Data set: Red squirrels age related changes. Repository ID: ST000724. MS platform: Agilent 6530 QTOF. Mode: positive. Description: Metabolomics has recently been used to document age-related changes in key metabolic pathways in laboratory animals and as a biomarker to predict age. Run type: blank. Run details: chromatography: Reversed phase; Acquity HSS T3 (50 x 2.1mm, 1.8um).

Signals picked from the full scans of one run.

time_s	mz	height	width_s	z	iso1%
1489	790.574	9.1e4	4	1	51
1490	768.593	2.9e5	4	1	50
1491	757.624	8.6e4	4	1	55
1491	750.545	2.5e4	5	1	52
1493	744.592	4.6e4	6	1	47
1494	760.588	1.4e6	6	1	49
1496	782.569	2.4e5	8	1	48
1496	399.770	4.1e4	8	2	49
1499	794.607	2.3e5	5	1	50
1499	816.587	6.6e4	6	1	52
1499	834.602	3.5e5	4	1	53
1499	856.583	1.1e5	5	1	52
1501	792.577	3.0e4	5	1	51
1501	143.959	2.8e4	9	-	-
1501	125.986	4.9e4	8	1	5
1502	770.606	4.6e4	4	1	50
1504	832.584	1.8e5	5	1	52
1504	424.777	2.6e4	5	2	55
1505	810.602	1.1e6	5	1	54
1506	768.557	2.4e4	4	1	46
1510	786.602	1.5e6	7	1	51
1512	744.557	2.3e4	4	-	-
1512	808.584	2.5e5	8	-	-
1512	809.598	1.2e5	9	-	-
1513	412.777	3.9e4	8	2	52
1515	836.617	1.3e5	5	1	52
1515	858.598	5.4e4	5	1	53
1515	720.590	3.4e4	5	1	44
1516	744.587	4.5e4	6	1	43
1518	774.601	4.4e4	6	1	49
1519	796.606	4.1e4	7	-	-
1520	818.604	2.4e4	8	-	-
1521	685.554	5.2e4	5	1	48
1521	143.959	4.3e4	88	-	-
1521	184.985	3.6e4	88	-	-
1522	797.639	2.3e4	5	-	-
1522	776.561	2.5e4	4	1	53
1523	768.587	3.5e4	5	1	47
1524	746.606	7.0e4	6	1	47
1525	834.599	2.3e5	7	1	52
1526	812.618	6.2e5	6	1	52
1526	425.785	3.9e4	7	2	54
1527	836.611	7.0e4	8	1	39
1529	794.605	4.7e4	6	1	50
1529	816.590	2.4e4	6	1	51
1530	759.639	1.9e5	7	1	48
1530	781.620	6.5e4	6	1	51
1531	752.560	8.0e4	5	1	46
1531	639.497	3.9e4	9	1	43
1531	774.544	3.0e4	5	1	54
1532	762.605	5.3e4	5	1	44
1532	784.587	3.3e4	6	-	-
1533	770.607	3.7e4	6	1	49
1534	792.590	2.4e4	6	1	51
1535	728.561	2.6e4	5	1	49
1537	822.624	2.6e4	7	1	52
1537	685.554	4.2e4	9	1	50
1538	589.481	4.8e4	5	1	39
1540	818.604	9.3e4	4	1	55
1540	796.623	1.3e5	5	1	50
1541	807.635	9.0e4	11	1	53
1542	785.655	2.5e5	6	1	51
1544	788.619	4.7e5	6	1	48
1544	413.786	3.3e4	7	2	48
1545	810.601	2.0e5	8	-	-
1545	772.622	2.3e4	7	1	54
1546	838.633	4.6e4	6	1	53
1546	860.614	2.4e4	6	1	50
1549	811.668	3.8e5	6	1	53
1550	425.311	3.2e4	7	2	57
1550	833.652	2.0e5	6	1	52
1550	822.635	2.8e4	8	1	51
1555	685.555	3.1e4	13	1	52
1557	615.499	3.7e5	5	1	40
1557	575.505	2.4e4	5	1	42
1559	773.655	6.6e4	8	1	49
1559	795.637	3.8e4	8	-	-
1560	814.635	6.0e4	7	1	51
1560	836.617	4.7e4	7	1	54
1564	821.650	3.1e4	7	-	-
1566	665.514	7.1e4	6	1	43
1568	806.649	2.3e4	5	1	55
1569	84.960	3.6e4	88	-	-
1572	641.514	6.2e5	6	1	42
1572	636.558	3.6e4	6	1	44
1573	601.521	3.1e4	6	1	48
1575	799.671	1.2e5	8	1	52
1575	821.652	5.4e4	6	1	59
1580	893.724	4.3e4	28	-	-
1581	168.982	3.7e4	88	-	-
1582	894.727	2.6e4	28	1	38
1584	919.739	2.4e4	21	1	60
1589	787.672	2.6e5	7	1	51
1589	809.654	2.1e5	7	1	49
1590	413.312	2.3e4	9	2	51
1591	591.498	3.7e4	7	1	38
1597	813.686	3.6e5	7	1	52
1598	835.668	2.2e5	7	1	52
1598	426.319	3.1e4	7	2	55
1600	919.737	2.3e4	4	-	-
1604	894.984	2.3e4	29	1	37
1606	893.979	3.6e4	28	-	-
1607	617.670	4.6e5	6	1	40
1607	577.662	4.2e4	6	1	39
1613	813.914	1.5e5	9	1	51
1613	835.904	1.1e5	6	1	54
1618	920.004	3.8e4	30	1	62
1619	168.994	3.4e4	33	-	-
1621	850.913	2.6e4	9	1	64
1621	143.965	3.7e4	33	-	-
1621	882.009	3.6e4	33	1	60
1624	84.953	3.5e4	33	-	-
1624	827.932	2.4e4	7	1	54
1625	643.695	3.3e5	7	1	43
1626	603.687	2.6e4	7	1	42
1630	801.908	9.8e4	8	1	52
1630	823.898	5.1e4	7	1	51
1635	643.530	8.3e4	6	1	42
1638	168.983	3.3e4	29	-	-
1641	881.759	4.0e4	26	1	60
1641	184.986	3.1e4	29	-	-
1644	876.700	2.8e4	10	1	66
1645	143.959	3.7e4	29	-	-
1648	711.573	5.6e4	28	1	50
1651	687.571	4.2e4	20	1	52
1655	84.960	3.6e4	29	-	-
1667	670.787	2.4e4	7	-	-
1677	837.920	6.7e4	6	1	52
1678	815.930	1.2e5	11	1	53
1684	920.004	4.2e4	71	1	63
1693	687.752	6.5e4	20	1	49
1701	904.004	1.0e5	69	1	62
1706	645.710	4.1e4	8	1	44
1719	878.953	2.9e4	12	-	-
1746	908.024	4.6e4	95	-	-
1747	906.017	2.0e5	87	-	-
1755	907.020	1.2e5	83	-	-
1775	650.809	3.3e4	9	1	46
1775	672.773	7.2e4	10	-	-
1775	673.785	2.7e4	10	1	23
